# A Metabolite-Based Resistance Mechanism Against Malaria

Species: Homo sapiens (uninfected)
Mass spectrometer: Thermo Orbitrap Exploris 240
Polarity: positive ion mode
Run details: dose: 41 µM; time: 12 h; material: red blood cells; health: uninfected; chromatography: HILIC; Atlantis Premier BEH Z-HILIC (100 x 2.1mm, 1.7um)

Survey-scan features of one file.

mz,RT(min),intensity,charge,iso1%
888.6457,15.23,8.3e4,-,-
797.5280,15.25,3.8e5,-,-
757.7022,15.25,1.9e5,-,-
839.3324,15.25,1.6e5,-,-
837.9416,15.25,1.6e5,-,-
794.2640,15.25,1.4e5,-,-
793.9465,15.25,1.4e5,-,-
796.5270,15.25,1.3e5,-,-
847.1090,15.25,1.2e5,-,-
800.5757,15.25,7.7e4,-,-
796.7370,15.26,2.8e5,-,-
723.2398,15.26,2.0e5,-,-
842.9441,15.26,1.8e5,-,-
839.4968,15.26,1.7e5,-,-
688.5476,15.26,1.7e5,-,-
795.0514,15.26,1.4e5,-,-
802.4188,15.26,1.2e5,-,-
894.6430,15.26,1.1e5,-,-
882.2966,15.26,1.1e5,-,-
845.8290,15.26,9.9e4,-,-
405.0088,15.28,5.2e5,-,-
759.2514,15.28,2.9e5,-,-
799.8916,15.28,1.9e5,-,-
882.4657,15.28,1.8e5,-,-
755.1991,15.28,1.7e5,-,-
794.1036,15.28,1.3e5,-,-
589.0434,15.29,2.8e5,-,-
721.4303,15.29,2.7e5,-,-
838.6649,15.29,2.5e5,-,-
422.0354,15.29,2.2e5,-,-
794.1556,15.29,2.2e5,-,-
794.8947,15.29,1.9e5,-,-
723.4309,15.29,1.9e5,-,-
723.5269,15.29,1.6e5,-,-
756.3498,15.29,1.5e5,-,-
896.7604,15.29,1.4e5,-,-
760.2993,15.29,1.4e5,-,-
800.3148,15.29,1.3e5,-,-
757.7511,15.29,1.0e5,-,-
611.0253,15.29,8.9e4,-,-
755.8500,15.29,8.2e4,-,-
88.5504,15.29,7.9e4,-,-
891.8217,15.31,1.9e5,-,-
888.4100,15.31,1.8e5,-,-
758.1001,15.31,1.6e5,-,-
893.6449,15.31,1.3e5,-,-
796.6836,15.31,1.2e5,-,-
896.3469,15.31,1.0e5,-,-
885.6333,15.31,1.0e5,-,-
792.8402,15.31,9.9e4,-,-
721.1922,15.32,4.0e5,-,-
840.6102,15.32,3.5e5,-,-
798.3157,15.32,2.1e5,-,-
846.7748,15.32,2.0e5,-,-
882.5218,15.32,2.0e5,-,-
755.1499,15.32,1.6e5,-,-
890.2918,15.32,1.4e5,-,-
714.6417,15.32,1.3e5,-,-
846.9972,15.32,1.3e5,-,-
892.5870,15.32,1.2e5,-,-
757.6016,15.34,3.5e5,-,-
893.4704,15.34,3.4e5,-,-
837.8853,15.34,1.9e5,-,-
802.3667,15.34,1.8e5,-,-
847.9444,15.34,1.7e5,-,-
760.3476,15.34,1.5e5,-,-
805.8456,15.34,1.5e5,-,-
759.7022,15.34,1.4e5,-,-
799.8394,15.34,1.4e5,-,-
805.6881,15.34,1.3e5,-,-
795.3692,15.34,1.2e5,-,-
836.1259,15.34,1.0e5,-,-
723.1442,15.34,9.7e4,-,-
758.0002,15.34,8.7e4,-,-
837.1636,15.34,7.8e4,-,-
888.5876,15.35,1.6e5,-,-
801.2079,15.35,1.6e5,-,-
889.2355,15.35,1.3e5,-,-
889.1138,15.35,1.1e5,-,-
801.2606,15.35,8.9e4,-,-
837.2737,15.37,1.7e5,-,-
765.4026,15.37,1.3e5,-,-
838.4979,15.37,1.2e5,-,-
800.5252,15.37,1.0e5,-,-
287.0804,15.37,7.7e4,-,-
759.1508,15.38,1.8e5,-,-
896.7027,15.38,1.5e5,-,-
837.1067,15.38,1.4e5,-,-
893.8189,15.38,1.3e5,-,-
834.7176,15.38,8.6e4,-,-
890.1753,15.40,2.0e5,-,-
688.4563,15.40,1.7e5,-,-
758.5502,15.40,1.5e5,-,-
840.0532,15.40,1.0e5,-,-
798.9454,15.42,1.2e5,-,-
756.9508,15.42,1.1e5,-,-
891.4109,15.43,2.3e5,-,-
839.4426,15.43,2.1e5,-,-
882.5207,15.43,1.8e5,-,-
892.5278,15.43,1.5e5,-,-
843.0549,15.43,1.3e5,-,-
802.3135,15.43,1.3e5,-,-
799.7367,15.45,2.2e5,-,-
756.6006,15.45,2.1e5,-,-
837.3308,15.45,1.6e5,-,-
887.1144,15.45,1.4e5,-,-
799.7886,15.45,1.3e5,-,-
185.9830,15.46,5.8e5,-,-
800.1547,15.46,3.0e5,-,-
802.4203,15.46,2.0e5,-,-
755.0996,15.46,1.6e5,-,-
794.5774,15.46,1.5e5,-,-
755.0491,15.46,1.4e5,-,-
888.7626,15.46,1.4e5,-,-
893.5872,15.46,1.2e5,-,-
800.4198,15.46,1.1e5,-,-
857.0672,15.46,1.1e5,-,-
125.9860,15.48,4.1e5,-,-
805.5823,15.48,2.2e5,-,-
843.1647,15.48,1.9e5,-,-
797.6843,15.48,1.8e5,-,-
888.8218,15.48,1.4e5,-,-
844.9969,15.48,1.3e5,-,-
802.1558,15.48,1.3e5,-,-
796.6307,15.48,1.2e5,-,-
798.1575,15.49,2.8e5,-,-
842.7764,15.49,2.7e5,-,-
797.7370,15.49,2.2e5,-,-
886.5263,15.49,1.9e5,-,-
838.3856,15.49,1.9e5,-,-
896.4078,15.49,1.8e5,-,-
843.0006,15.49,1.7e5,-,-
758.4009,15.49,1.6e5,-,-
805.6349,15.49,1.4e5,-,-
844.8310,15.49,1.4e5,-,-
758.1013,15.49,1.3e5,-,-
843.2206,15.51,3.1e5,-,-
796.0525,15.51,2.9e5,-,-
844.1100,15.51,2.0e5,-,-
850.6139,15.51,1.8e5,-,-
794.3151,15.51,1.5e5,-,-
839.7756,15.51,1.2e5,-,-
892.6453,15.51,1.1e5,-,-
839.1086,15.52,2.2e5,-,-
885.5219,15.52,1.9e5,3,111
800.4726,15.52,1.8e5,-,-
839.9992,15.52,1.6e5,-,-
846.1642,15.52,1.4e5,-,-
895.4065,15.52,1.3e5,-,-
889.4677,15.52,1.2e5,-,-
888.5279,15.52,1.1e5,-,-
759.6017,15.54,3.9e5,-,-
844.6640,15.54,2.9e5,-,-
721.4779,15.54,2.7e5,-,-
795.9991,15.54,2.3e5,-,-
882.4098,15.54,1.6e5,-,-
688.5019,15.54,1.4e5,-,-
795.3148,15.54,1.3e5,-,-
797.9475,15.55,3.2e5,-,-
798.5259,15.55,2.4e5,-,-
839.8309,15.55,1.8e5,-,-
794.6312,15.55,1.8e5,1,73
896.8794,15.55,1.7e5,-,-
890.2923,15.55,1.6e5,-,-
758.2505,15.55,1.0e5,-,-
836.7764,15.55,9.2e4,-,-
759.7020,15.57,2.4e5,-,-
721.5261,15.57,2.2e5,-,-
795.5250,15.57,2.0e5,-,-
799.8920,15.57,1.9e5,-,-
886.3497,15.57,1.7e5,-,-
721.1443,15.58,3.7e5,-,-
838.9425,15.58,3.6e5,-,-
842.8327,15.58,2.6e5,-,-
889.5874,15.58,2.5e5,-,-
844.1628,15.58,2.1e5,-,-
756.6509,15.58,2.0e5,-,-
896.3490,15.58,1.7e5,-,-
890.2329,15.58,1.6e5,-,-
888.8787,15.58,1.6e5,-,-
758.3504,15.58,1.0e5,-,-
839.5538,15.60,3.1e5,-,-
844.9420,15.60,1.8e5,-,-
887.8795,15.60,1.6e5,-,-
723.0963,15.60,1.5e5,-,-
760.3479,15.60,1.4e5,-,-
887.8217,15.60,1.2e5,-,-
836.2771,15.60,1.0e5,-,-
805.8991,15.60,1.0e5,-,-
838.0530,15.61,3.1e5,-,-
721.0481,15.61,3.0e5,-,-
798.2636,15.61,3.0e5,-,-
802.4195,15.61,1.9e5,-,-
845.8309,15.61,1.6e5,-,-
832.2726,15.61,1.2e5,-,-
794.2084,15.63,2.7e5,-,-
723.3351,15.63,2.5e5,-,-
800.1554,15.63,2.3e5,-,-
842.9443,15.63,2.0e5,-,-
794.5248,15.63,1.8e5,-,-
847.0537,15.63,1.8e5,-,-
804.5774,15.63,1.8e5,-,-
845.0533,15.63,1.4e5,-,-
131.1176,15.63,8.6e4,-,-
892.9384,15.65,3.9e5,-,-
839.6651,15.65,2.3e5,-,-
837.3315,15.65,1.8e5,-,-
795.1039,15.65,1.8e5,-,-
889.1757,15.65,1.6e5,-,-
805.7392,15.65,1.4e5,-,-
896.8205,15.65,1.3e5,-,-
895.4660,15.65,1.0e5,-,-
167.1539,15.65,8.4e4,-,-
888.2333,15.66,3.4e5,-,-
799.8400,15.66,2.5e5,-,-
888.9394,15.66,2.2e5,-,-
844.8317,15.66,2.2e5,-,-
850.1709,15.66,2.1e5,-,-
836.4409,15.66,1.9e5,-,-
802.6286,15.66,1.2e5,-,-
893.9951,15.68,3.0e5,-,-
844.7766,15.68,2.6e5,-,-
887.9960,15.68,2.5e5,-,-
839.1071,15.68,1.9e5,-,-
836.8815,15.68,1.3e5,-,-
795.9994,15.69,3.4e5,-,-
799.9431,15.69,2.6e5,-,-
896.4676,15.69,2.4e5,-,-
758.0505,15.69,2.2e5,-,-
798.9468,15.69,2.1e5,-,-
756.5502,15.69,2.0e5,-,-
487.2127,15.69,1.8e5,-,-
887.6451,15.69,1.5e5,-,-
794.7883,15.71,3.4e5,-,-
846.7195,15.71,2.7e5,-,-
797.7892,15.71,2.1e5,-,-
896.7030,15.71,1.5e5,-,-
882.3535,15.71,1.4e5,-,-
844.2740,15.72,4.6e5,-,-
841.9442,15.72,4.2e5,-,-
891.9393,15.72,3.7e5,-,-
756.4999,15.72,2.8e5,-,-
838.6088,15.72,2.6e5,-,-
666.0697,15.72,2.2e5,-,-
794.2608,15.72,1.9e5,-,-
896.5856,15.72,1.8e5,-,-
846.8859,15.74,4.4e5,-,-
800.1022,15.74,3.8e5,-,-
893.8181,15.74,3.1e5,-,-
805.4771,15.74,3.0e5,-,-
889.8225,15.75,5.3e5,-,-
839.0536,15.75,4.8e5,-,-
889.9989,15.75,4.6e5,-,-
799.5803,15.75,4.4e5,-,-
850.3922,15.75,3.9e5,-,-
843.1087,15.75,3.5e5,3,184
793.9465,15.75,3.3e5,-,-
838.1642,15.75,3.1e5,-,-
797.8946,15.75,3.1e5,-,-
841.9991,15.75,3.0e5,-,-
794.9463,15.75,2.9e5,-,-
837.2758,15.75,2.5e5,-,-
688.5020,15.75,2.4e5,-,-
798.1052,15.75,2.2e5,-,-
796.5786,15.75,2.2e5,-,-
893.5851,15.75,2.0e5,-,-
795.8894,15.75,1.4e5,-,-
794.8410,15.77,4.7e5,-,-
844.4403,15.77,4.7e5,-,-
891.8810,15.77,4.1e5,-,-
850.3369,15.77,3.9e5,-,-
894.3485,15.77,3.6e5,-,-
896.2916,15.77,3.4e5,-,-
170.1173,15.77,3.4e5,-,-
840.1655,15.77,3.3e5,-,-
846.6061,15.77,2.9e5,-,-
892.8218,15.77,2.9e5,-,-
723.4789,15.77,2.7e5,-,-
887.0566,15.77,2.6e5,-,-
798.7381,15.77,2.6e5,-,-
892.5276,15.77,2.6e5,-,-
795.7365,15.77,2.5e5,-,-
889.5278,15.77,2.2e5,-,-
836.8332,15.77,2.2e5,-,-
98.9679,15.77,2.0e5,-,-
796.3159,15.78,6.3e5,-,-
893.2355,15.78,6.0e5,1,50
887.3497,15.78,5.4e5,-,-
857.1675,15.78,4.6e5,-,-
723.3830,15.78,4.0e5,-,-
885.5221,15.78,4.0e5,-,-
891.7651,15.78,3.9e5,-,-
798.3686,15.78,3.8e5,-,-
888.4087,15.78,3.8e5,-,-
886.4655,15.78,3.7e5,1,70
885.4653,15.78,3.6e5,-,-
844.2200,15.78,3.5e5,2,80
838.1094,15.78,3.5e5,-,-
779.3350,15.78,3.1e5,-,-
888.8215,15.78,2.9e5,-,-
720.4771,15.78,2.4e5,-,-
799.8922,15.78,2.0e5,-,-
503.3182,15.80,6.0e5,-,-
307.0829,15.80,5.3e5,-,-
796.3688,15.80,5.0e5,-,-
796.6834,15.80,4.6e5,-,-
894.1721,15.80,4.6e5,-,-
796.4738,15.80,4.5e5,-,-
844.0540,15.80,4.3e5,-,-
688.5923,15.80,4.3e5,-,-
893.4704,15.80,4.2e5,-,-
757.7019,15.80,4.1e5,-,-
757.6519,15.80,3.9e5,-,-
896.6439,15.80,3.9e5,-,-
798.5788,15.80,3.6e5,-,-
882.4647,15.80,3.4e5,-,-
754.9477,15.80,3.2e5,-,-
838.2188,15.80,3.0e5,3,92
857.8689,15.80,3.0e5,-,-
798.9978,15.80,3.0e5,-,-
889.1160,15.80,2.8e5,-,-
839.5547,15.80,2.8e5,-,-
850.6140,15.80,2.8e5,-,-
882.5769,15.80,2.7e5,-,-
795.5262,15.80,2.3e5,-,-
93.4945,15.80,2.2e5,-,-
98.9810,15.80,2.1e5,-,-
850.0577,15.80,2.0e5,2,128
839.8882,15.80,1.8e5,-,-
840.8328,15.80,1.8e5,-,-
93.4574,15.80,1.7e5,-,-
669.0778,15.80,1.7e5,-,-
98.9548,15.80,1.6e5,-,-
88.5504,15.80,1.4e5,-,-
184.0730,15.80,1.3e5,-,-
128.0704,15.80,1.3e5,-,-
857.5687,15.81,6.3e5,-,-
840.9441,15.81,6.3e5,-,-
838.8327,15.81,6.2e5,3,79
893.2938,15.81,5.9e5,-,-
838.9973,15.81,5.1e5,2,52
890.3523,15.81,5.1e5,-,-
838.9427,15.81,4.8e5,-,-
840.7213,15.81,4.8e5,-,-
890.2922,15.81,4.6e5,1,89
805.6358,15.81,4.1e5,-,-
800.2076,15.81,3.9e5,-,-
840.1105,15.81,3.5e5,-,-
68.2406,15.81,3.4e5,-,-
794.8938,15.81,3.4e5,-,-
839.1079,15.81,3.3e5,2,105
893.6480,15.81,3.0e5,-,-
889.5849,15.81,3.0e5,-,-
890.1168,15.81,2.9e5,-,-
308.0906,15.81,2.8e5,-,-
885.4088,15.81,2.7e5,3,125
779.9730,15.81,2.5e5,-,-
839.3327,15.81,2.4e5,-,-
805.5296,15.81,2.4e5,-,-
93.4698,15.81,2.4e5,-,-
755.0490,15.81,2.3e5,-,-
670.0758,15.81,2.3e5,-,-
889.4668,15.81,2.3e5,-,-
847.2212,15.81,2.1e5,-,-
887.1134,15.81,2.1e5,-,-
886.4082,15.81,2.1e5,-,-
651.1145,15.81,1.9e5,-,-
714.7248,15.81,1.6e5,-,-
882.2970,15.81,1.3e5,3,159
889.6451,15.83,4.8e5,-,-
846.8298,15.83,4.3e5,-,-
885.6319,15.83,4.2e5,-,-
892.7631,15.83,4.2e5,-,-
837.9971,15.83,4.0e5,-,-
794.6307,15.83,3.6e5,-,-
836.4939,15.83,3.6e5,-,-
799.6852,15.83,2.9e5,-,-
892.4103,15.83,2.8e5,-,-
839.2779,15.83,2.5e5,3,136
889.1756,15.83,2.3e5,-,-
714.8089,15.83,1.9e5,-,-
779.6085,15.85,6.2e5,-,-
842.2225,15.85,5.4e5,2,105
794.0495,15.85,5.4e5,-,-
893.4118,15.85,5.2e5,-,-
797.5275,15.85,5.2e5,-,-
842.8879,15.85,5.2e5,-,-
756.4510,15.85,4.7e5,-,-
721.0964,15.85,4.3e5,3,79
891.5268,15.85,4.1e5,-,-
885.5768,15.85,3.9e5,-,-
888.1142,15.85,3.9e5,-,-
842.1658,15.85,3.9e5,-,-
93.4759,15.85,3.7e5,-,-
797.5799,15.85,3.6e5,-,-
838.3852,15.85,3.3e5,3,137
795.5770,15.85,3.3e5,-,-
887.6415,15.85,3.2e5,-,-
892.3516,15.85,3.0e5,-,-
723.1438,15.85,3.0e5,-,-
